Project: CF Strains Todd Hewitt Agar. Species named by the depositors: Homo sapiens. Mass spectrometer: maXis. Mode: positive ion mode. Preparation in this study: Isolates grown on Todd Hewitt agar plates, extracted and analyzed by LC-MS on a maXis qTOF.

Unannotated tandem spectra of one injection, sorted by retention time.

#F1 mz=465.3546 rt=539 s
98.980, 0.128 / 101.059, 0.162 / 156.137, 0.139 / 185.132, 0.137 / 195.100, 0.116 / 210.042, 0.087 / 217.952, 0.121 / 236.127, 0.114 / 237.158, 0.144 / 239.139, 0.071 / 269.115, 0.084 / 319.799, 0.073 / 337.222, 0.073 / 339.236, 0.148 / 353.235, 0.281 / 354.227, 0.112 / 445.272, 0.075 / 459.005, 0.078 / 463.239, 0.087 / 463.340, 0.169 / 463.509, 0.071 / 465.350, 1.000

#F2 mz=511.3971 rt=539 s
93.922, 0.062 / 141.825, 0.061 / 142.938, 0.076 / 164.942, 0.109 / 240.852, 0.053 / 253.860, 0.061 / 256.264, 0.157 / 257.258, 0.090 / 274.269, 0.065 / 282.280, 0.090 / 283.262, 0.306 / 284.268, 0.068 / 286.807, 0.081 / 338.088, 0.095 / 342.794, 0.067 / 372.253, 0.056 / 399.271, 0.067 / 406.882, 0.054 / 437.350, 0.085 / 471.391, 0.059 / 509.310, 0.082 / 511.395, 1.000

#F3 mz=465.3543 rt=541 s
131.001, 0.034 / 135.001, 0.036 / 159.062, 0.055 / 194.066, 0.049 / 225.040, 0.039 / 227.088, 0.033 / 233.152, 0.026 / 246.952, 0.026 / 249.137, 0.042 / 279.163, 0.043 / 300.976, 0.039 / 317.829, 0.030 / 320.995, 0.034 / 325.272, 0.043 / 353.232, 0.127 / 354.280, 0.052 / 355.395, 0.028 / 387.921, 0.037 / 429.400, 0.025 / 463.299, 0.029 / 463.340, 0.046 / 465.354, 1.000

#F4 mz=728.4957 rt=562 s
87.046, 0.066 / 175.131, 0.171 / 177.118, 0.079 / 186.126, 0.146 / 206.137, 0.080 / 215.143, 0.081 / 291.217, 0.078 / 349.272, 0.058 / 361.341, 0.061 / 545.374, 0.053 / 589.516, 0.081 / 617.743, 0.057 / 683.451, 0.060 / 683.815, 0.063 / 685.255, 0.069 / 685.433, 1.000 / 686.435, 0.358 / 686.610, 0.060 / 687.444, 0.151 / 688.442, 0.119 / 726.508, 0.097 / 728.496, 0.265

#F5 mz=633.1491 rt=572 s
87.042, 0.153 / 89.060, 0.140 / 145.085, 0.133 / 148.067, 0.149 / 211.997, 0.124 / 223.063, 0.176 / 225.064, 0.151 / 240.093, 0.149 / 271.261, 0.142 / 281.059, 0.201 / 284.801, 0.140 / 299.065, 0.121 / 356.069, 0.194 / 357.069, 0.352 / 358.065, 0.357 / 371.160, 0.137 / 373.101, 0.130 / 393.315, 0.133 / 550.358, 0.121 / 571.930, 0.128 / 631.440, 0.176 / 633.144, 1.000

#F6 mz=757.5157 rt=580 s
115.082, 0.222 / 117.088, 0.344 / 140.072, 0.198 / 175.132, 0.295 / 184.071, 0.280 / 186.122, 0.392 / 198.122, 0.225 / 215.142, 0.423 / 233.175, 0.371 / 248.849, 0.182 / 273.185, 0.535 / 291.213, 0.389 / 302.202, 0.228 / 332.225, 0.182 / 353.257, 0.213 / 389.261, 0.185 / 403.792, 0.176 / 431.078, 0.188 / 679.468, 0.204 / 755.121, 0.198 / 755.523, 0.222 / 757.519, 1.000

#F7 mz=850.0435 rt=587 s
117.093, 0.152 / 162.911, 0.119 / 183.131, 0.098 / 184.101, 0.127 / 186.164, 0.115 / 188.163, 0.098 / 203.125, 0.236 / 256.966, 0.117 / 274.967, 0.100 / 373.070, 0.098 / 377.989, 0.104 / 437.187, 0.106 / 492.155, 0.106 / 495.326, 0.102 / 523.459, 0.106 / 577.510, 0.125 / 632.629, 0.100 / 699.677, 0.100 / 807.342, 0.129 / 807.994, 1.000 / 808.992, 0.194 / 850.046, 0.138

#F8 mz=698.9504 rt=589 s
87.044, 0.275 / 200.120, 0.682 / 201.116, 0.263 / 230.138, 0.275 / 233.175, 0.233 / 267.165, 0.244 / 272.701, 0.291 / 308.182, 0.252 / 311.256, 0.322 / 320.229, 0.283 / 357.200, 0.221 / 381.068, 0.225 / 414.257, 0.217 / 444.311, 0.202 / 447.708, 0.229 / 514.818, 0.209 / 597.501, 0.221 / 599.494, 0.252 / 695.664, 0.240 / 696.452, 0.260 / 697.350, 0.217 / 698.952, 1.000

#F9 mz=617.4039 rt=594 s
99.077, 0.248 / 101.097, 0.119 / 124.976, 0.145 / 190.911, 0.157 / 204.053, 0.119 / 215.160, 0.157 / 216.095, 0.119 / 216.203, 0.150 / 251.162, 0.133 / 261.040, 0.119 / 291.221, 0.121 / 295.190, 0.179 / 304.827, 0.124 / 323.911, 0.124 / 349.778, 0.131 / 377.101, 0.143 / 474.989, 0.119 / 553.894, 0.167 / 586.396, 0.141 / 614.008, 0.150 / 615.573, 0.255 / 617.401, 1.000

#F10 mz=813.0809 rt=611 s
117.090, 0.473 / 157.110, 0.348 / 175.133, 0.502 / 176.134, 0.271 / 186.122, 1.000 / 203.134, 0.285 / 215.141, 0.841 / 233.170, 0.469 / 244.165, 0.643 / 262.197, 0.319 / 273.191, 0.324 / 277.147, 0.304 / 360.258, 0.271 / 407.300, 0.362 / 408.974, 0.285 / 531.065, 0.314 / 600.133, 0.275 / 617.525, 0.449 / 648.963, 0.280 / 655.421, 0.324 / 809.525, 0.290 / 809.570, 0.275

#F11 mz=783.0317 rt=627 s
87.044, 1.000 / 99.084, 0.242 / 145.081, 0.193 / 151.899, 0.187 / 186.134, 0.196 / 200.119, 0.372 / 203.126, 0.750 / 229.142, 0.747 / 258.158, 0.369 / 261.168, 0.285 / 262.165, 0.196 / 276.839, 0.199 / 319.184, 0.193 / 319.212, 0.210 / 359.190, 0.193 / 379.192, 0.184 / 412.470, 0.187 / 587.552, 0.233 / 617.507, 0.277 / 746.998, 0.222 / 781.500, 0.257 / 783.028, 0.216

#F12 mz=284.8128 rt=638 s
52.948, 0.142 / 58.015, 0.150 / 116.074, 0.145 / 146.060, 0.303 / 147.074, 0.202 / 163.007, 0.159 / 175.062, 0.844 / 176.073, 0.272 / 184.891, 0.171 / 186.052, 1.000 / 187.056, 0.298 / 188.069, 0.136 / 189.077, 0.159 / 194.077, 0.147 / 200.071, 0.199 / 201.076, 0.153 / 233.902, 0.168 / 241.104, 0.150 / 243.282, 0.142 / 246.911, 0.139 / 255.262, 0.130 / 283.152, 0.156

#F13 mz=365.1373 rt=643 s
146.114, 0.585 / 180.851, 0.340 / 183.192, 0.651 / 184.178, 0.387 / 195.003, 0.387 / 196.862, 0.264 / 205.834, 0.283 / 253.192, 0.547 / 269.992, 0.217 / 312.728, 0.340 / 324.321, 1.000 / 350.737, 0.368

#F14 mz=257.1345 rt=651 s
88.923, 0.112 / 103.048, 0.146 / 109.103, 0.130 / 116.057, 0.174 / 119.072, 0.223 / 120.046, 0.114 / 129.859, 0.116 / 130.065, 0.230 / 132.043, 0.114 / 140.074, 0.119 / 142.886, 0.121 / 146.060, 0.593 / 147.066, 1.000 / 162.064, 0.123 / 175.062, 0.912 / 176.060, 0.163 / 186.052, 0.535 / 187.055, 0.219 / 188.072, 0.677 / 198.099, 0.119 / 222.222, 0.123 / 251.982, 0.198

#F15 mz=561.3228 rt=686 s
90.973, 0.109 / 156.120, 0.111 / 174.014, 0.119 / 175.028, 0.109 / 246.930, 0.141 / 261.216, 0.117 / 279.911, 0.152 / 282.282, 0.197 / 289.145, 0.104 / 299.296, 0.104 / 309.328, 0.135 / 310.318, 0.156 / 409.187, 0.104 / 446.065, 0.146 / 457.302, 0.137 / 480.538, 0.148 / 495.787, 0.148 / 513.378, 0.146 / 515.322, 0.348 / 559.382, 0.912 / 559.513, 1.000 / 561.320, 0.590

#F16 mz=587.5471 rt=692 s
130.158, 0.108 / 134.015, 0.090 / 163.020, 0.132 / 176.068, 0.100 / 193.084, 0.092 / 200.961, 0.098 / 216.920, 0.108 / 226.957, 0.098 / 256.910, 0.138 / 284.810, 0.112 / 351.934, 0.106 / 374.954, 0.116 / 378.221, 0.112 / 380.983, 0.104 / 397.141, 0.092 / 419.172, 0.102 / 448.975, 0.104 / 461.098, 0.106 / 584.559, 0.110 / 585.333, 0.146 / 585.511, 0.098 / 587.548, 1.000

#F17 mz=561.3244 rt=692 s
111.122, 0.141 / 118.085, 0.124 / 132.990, 0.130 / 135.011, 0.128 / 193.012, 0.128 / 202.921, 0.137 / 218.995, 0.141 / 226.945, 0.135 / 242.282, 0.128 / 282.276, 0.209 / 310.308, 0.122 / 339.991, 0.130 / 359.014, 0.117 / 383.280, 0.143 / 386.775, 0.124 / 457.285, 0.124 / 495.216, 0.122 / 521.506, 0.148 / 559.378, 0.370 / 559.433, 0.176 / 559.510, 1.000 / 561.327, 0.728

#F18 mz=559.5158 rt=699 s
61.975, 0.134 / 134.104, 0.139 / 134.999, 0.141 / 198.998, 0.130 / 201.104, 0.132 / 201.186, 0.130 / 208.903, 0.172 / 218.919, 0.144 / 226.953, 0.238 / 270.973, 0.172 / 288.034, 0.134 / 299.027, 0.141 / 342.900, 0.141 / 352.986, 0.139 / 364.902, 0.139 / 405.840, 0.130 / 420.222, 0.139 / 425.831, 0.137 / 519.465, 0.191 / 541.482, 0.146 / 556.855, 0.134 / 559.516, 1.000

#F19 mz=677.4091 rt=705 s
162.047, 0.123 / 174.053, 0.141 / 177.069, 0.134 / 226.944, 0.109 / 244.873, 0.153 / 264.232, 0.109 / 267.152, 0.111 / 312.964, 0.123 / 326.981, 0.120 / 348.258, 0.113 / 370.842, 0.116 / 470.282, 0.123 / 474.924, 0.113 / 482.500, 0.113 / 498.872, 0.109 / 522.037, 0.116 / 527.598, 0.139 / 573.362, 0.113 / 611.390, 0.111 / 662.391, 0.123 / 675.549, 0.125 / 677.412, 1.000

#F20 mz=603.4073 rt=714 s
135.000, 0.116 / 175.033, 0.130 / 189.015, 0.137 / 263.951, 0.139 / 268.092, 0.112 / 298.965, 0.126 / 333.897, 0.139 / 336.820, 0.103 / 341.183, 0.130 / 343.110, 0.103 / 354.044, 0.116 / 357.230, 0.128 / 383.116, 0.116 / 400.141, 0.137 / 429.787, 0.119 / 467.201, 0.103 / 537.249, 0.116 / 538.295, 0.142 / 601.472, 0.180 / 601.531, 0.144 / 601.624, 0.137 / 603.403, 1.000

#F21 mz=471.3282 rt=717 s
90.976, 0.148 / 138.065, 0.088 / 175.030, 0.097 / 184.983, 0.110 / 194.085, 0.132 / 198.962, 0.119 / 200.949, 0.097 / 209.018, 0.113 / 267.834, 0.139 / 288.182, 0.126 / 311.155, 0.113 / 327.153, 0.091 / 346.236, 0.091 / 369.224, 0.088 / 370.796, 0.106 / 381.809, 0.102 / 402.359, 0.113 / 426.291, 0.113 / 427.319, 0.132 / 469.316, 0.110 / 469.375, 0.124 / 471.322, 1.000

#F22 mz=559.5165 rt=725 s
114.909, 0.174 / 128.006, 0.247 / 132.986, 0.283 / 134.999, 0.168 / 190.960, 0.171 / 200.952, 0.188 / 216.922, 0.540 / 224.882, 0.174 / 226.058, 0.168 / 226.950, 0.260 / 256.951, 0.188 / 298.969, 0.174 / 300.201, 0.168 / 322.967, 0.227 / 327.215, 0.244 / 346.025, 0.171 / 421.797, 0.217 / 457.358, 0.168 / 494.217, 0.227 / 525.085, 0.188 / 532.178, 0.181 / 559.516, 1.000

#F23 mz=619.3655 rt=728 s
115.078, 0.234 / 158.963, 0.183 / 175.036, 0.162 / 207.964, 0.165 / 216.920, 0.204 / 270.973, 0.228 / 289.159, 0.156 / 313.203, 0.198 / 326.873, 0.177 / 354.347, 0.159 / 375.258, 0.171 / 417.256, 0.228 / 418.984, 0.162 / 498.868, 0.156 / 573.790, 0.231 / 574.363, 0.144 / 590.592, 0.177 / 617.303, 0.165 / 617.371, 0.183 / 617.414, 0.183 / 617.449, 0.144 / 619.365, 1.000

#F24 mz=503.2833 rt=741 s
107.960, 0.108 / 135.004, 0.116 / 160.036, 0.112 / 161.016, 0.102 / 162.047, 0.140 / 163.049, 0.140 / 163.996, 0.104 / 172.980, 0.142 / 226.875, 0.096 / 226.950, 0.098 / 234.938, 0.110 / 245.153, 0.106 / 301.219, 0.124 / 347.173, 0.138 / 390.090, 0.096 / 391.945, 0.122 / 399.245, 0.280 / 415.229, 0.130 / 464.409, 0.102 / 484.442, 0.104 / 501.336, 0.134 / 503.283, 1.000

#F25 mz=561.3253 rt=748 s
90.977, 0.237 / 118.972, 0.143 / 124.076, 0.174 / 130.962, 0.150 / 172.983, 0.125 / 176.066, 0.154 / 195.812, 0.134 / 343.088, 0.134 / 422.969, 0.127 / 433.140, 0.134 / 445.259, 0.143 / 458.924, 0.150 / 507.506, 0.136 / 515.313, 0.158 / 516.325, 0.127 / 517.312, 0.145 / 539.348, 0.156 / 559.378, 0.547 / 559.475, 0.132 / 559.511, 0.806 / 559.608, 0.132 / 561.326, 1.000

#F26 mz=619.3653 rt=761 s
90.980, 0.130 / 135.004, 0.140 / 142.019, 0.109 / 148.982, 0.130 / 158.962, 0.140 / 175.033, 0.149 / 176.068, 0.544 / 205.039, 0.118 / 216.918, 0.132 / 226.965, 0.135 / 304.140, 0.111 / 341.885, 0.154 / 344.227, 0.109 / 368.801, 0.130 / 385.173, 0.116 / 560.515, 0.128 / 573.362, 0.123 / 573.428, 0.118 / 574.361, 0.187 / 616.584, 0.140 / 617.371, 0.144 / 619.365, 1.000

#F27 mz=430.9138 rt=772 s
90.975, 0.472 / 108.088, 0.168 / 132.983, 0.205 / 134.999, 0.179 / 154.122, 0.159 / 158.962, 1.000 / 162.049, 0.332 / 184.889, 0.253 / 216.122, 0.199 / 219.066, 0.162 / 226.951, 0.585 / 229.000, 0.162 / 234.907, 0.156 / 252.870, 0.162 / 279.190, 0.159 / 298.993, 0.188 / 365.138, 0.179 / 387.980, 0.176 / 388.191, 0.156 / 428.319, 0.176 / 429.282, 0.764 / 429.328, 0.332

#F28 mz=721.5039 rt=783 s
135.004, 0.128 / 136.080, 0.159 / 174.069, 0.135 / 176.095, 0.164 / 198.864, 0.121 / 216.923, 0.123 / 216.946, 0.159 / 226.949, 0.309 / 243.947, 0.141 / 312.038, 0.188 / 354.890, 0.135 / 388.939, 0.141 / 437.287, 0.119 / 446.959, 0.175 / 495.264, 0.157 / 551.324, 0.195 / 579.250, 0.128 / 608.400, 0.141 / 649.404, 0.150 / 679.036, 0.132 / 685.432, 1.000 / 685.578, 0.121

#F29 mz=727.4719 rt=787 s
158.964, 0.057 / 226.950, 0.055 / 469.296, 0.047 / 545.997, 0.045 / 685.436, 1.000 / 686.438, 0.456 / 687.445, 0.216 / 727.482, 0.087

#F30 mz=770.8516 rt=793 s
90.975, 0.109 / 147.931, 0.105 / 158.962, 0.126 / 172.019, 0.090 / 226.951, 1.000 / 230.039, 0.100 / 284.825, 0.097 / 294.945, 0.102 / 300.201, 0.082 / 310.192, 0.081 / 320.977, 0.085 / 354.904, 0.082 / 362.924, 0.182 / 430.912, 0.094 / 431.759, 0.087 / 435.062, 0.087 / 472.895, 0.082 / 573.866, 0.088 / 608.264, 0.085 / 634.862, 0.100 / 639.790, 0.111 / 767.688, 0.090

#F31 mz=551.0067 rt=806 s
95.010, 0.259 / 113.965, 0.118 / 115.960, 1.000 / 133.969, 0.308 / 278.180, 0.085 / 325.928, 0.092 / 396.000, 0.093 / 397.949, 0.111 / 424.995, 0.170 / 459.741, 0.086 / 462.980, 0.088 / 472.500, 0.114 / 475.092, 0.086 / 508.988, 0.149 / 509.977, 0.093 / 510.490, 0.161 / 510.969, 0.095 / 511.008, 0.096 / 518.006, 0.086 / 527.987, 0.241 / 537.502, 0.090 / 538.488, 0.096

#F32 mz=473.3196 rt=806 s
113.111, 0.097 / 131.002, 0.097 / 146.910, 0.100 / 149.002, 0.121 / 150.009, 0.112 / 163.988, 0.097 / 200.061, 0.448 / 201.063, 0.162 / 202.061, 0.361 / 212.058, 0.110 / 217.061, 0.209 / 231.809, 0.094 / 250.932, 0.095 / 263.857, 0.110 / 281.139, 0.091 / 306.899, 0.100 / 307.150, 0.095 / 347.198, 0.099 / 399.783, 0.128 / 399.934, 0.102 / 436.813, 0.112 / 473.319, 1.000

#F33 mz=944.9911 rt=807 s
296.848, 0.190 / 320.916, 0.227 / 629.906, 0.217 / 640.960, 0.227 / 723.865, 0.187 / 727.340, 0.180 / 729.293, 0.170 / 750.446, 0.217 / 750.800, 0.190 / 774.515, 0.220 / 778.936, 0.173 / 794.924, 0.163 / 795.227, 0.157 / 803.336, 0.163 / 809.953, 0.157 / 832.931, 0.167 / 867.833, 0.180 / 890.341, 0.193 / 926.481, 0.160 / 932.317, 0.200 / 943.006, 0.163 / 944.984, 1.000

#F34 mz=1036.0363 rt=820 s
109.914, 0.049 / 112.034, 0.046 / 115.037, 0.315 / 115.082, 0.059 / 180.885, 0.052 / 412.438, 0.047 / 429.082, 0.057 / 504.058, 0.046 / 526.506, 0.198 / 527.005, 0.137 / 528.513, 0.061 / 531.510, 0.050 / 550.292, 0.052 / 552.042, 0.057 / 734.181, 0.071 / 774.620, 0.051 / 866.744, 0.047 / 943.403, 0.059 / 943.987, 1.000 / 944.988, 0.270 / 945.994, 0.050 / 946.189, 0.065

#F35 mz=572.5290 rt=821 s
112.991, 0.107 / 131.000, 0.658 / 149.011, 0.326 / 150.020, 0.103 / 167.022, 0.198 / 185.034, 0.105 / 188.006, 0.103 / 190.000, 0.094 / 206.945, 0.107 / 342.083, 0.098 / 368.980, 0.099 / 369.931, 0.110 / 381.386, 0.101 / 387.239, 0.096 / 395.484, 0.105 / 411.107, 0.107 / 415.200, 0.099 / 507.496, 0.147 / 526.503, 1.000 / 527.006, 0.424 / 527.508, 0.171 / 528.504, 0.156

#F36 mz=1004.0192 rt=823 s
299.051, 0.130 / 373.035, 0.105 / 416.894, 0.146 / 488.936, 0.105 / 645.953, 0.105 / 686.108, 0.110 / 712.772, 0.114 / 718.393, 0.112 / 724.357, 0.110 / 763.122, 0.166 / 778.487, 0.159 / 783.642, 0.179 / 787.347, 0.152 / 808.805, 0.139 / 831.004, 0.130 / 835.589, 0.112 / 906.614, 0.117 / 921.995, 0.159 / 943.989, 1.000 / 944.435, 0.108 / 944.991, 0.222 / 989.070, 0.130

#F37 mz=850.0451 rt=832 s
285.230, 0.078 / 345.932, 0.075 / 384.911, 0.081 / 409.930, 0.088 / 479.513, 0.097 / 485.928, 0.077 / 497.053, 0.093 / 508.320, 0.104 / 526.903, 0.089 / 535.990, 0.091 / 547.404, 0.113 / 556.943, 0.092 / 579.685, 0.089 / 603.955, 0.089 / 609.238, 0.074 / 678.335, 0.077 / 737.449, 0.086 / 738.507, 0.078 / 807.998, 1.000 / 809.003, 0.309 / 809.064, 0.079 / 809.156, 0.072
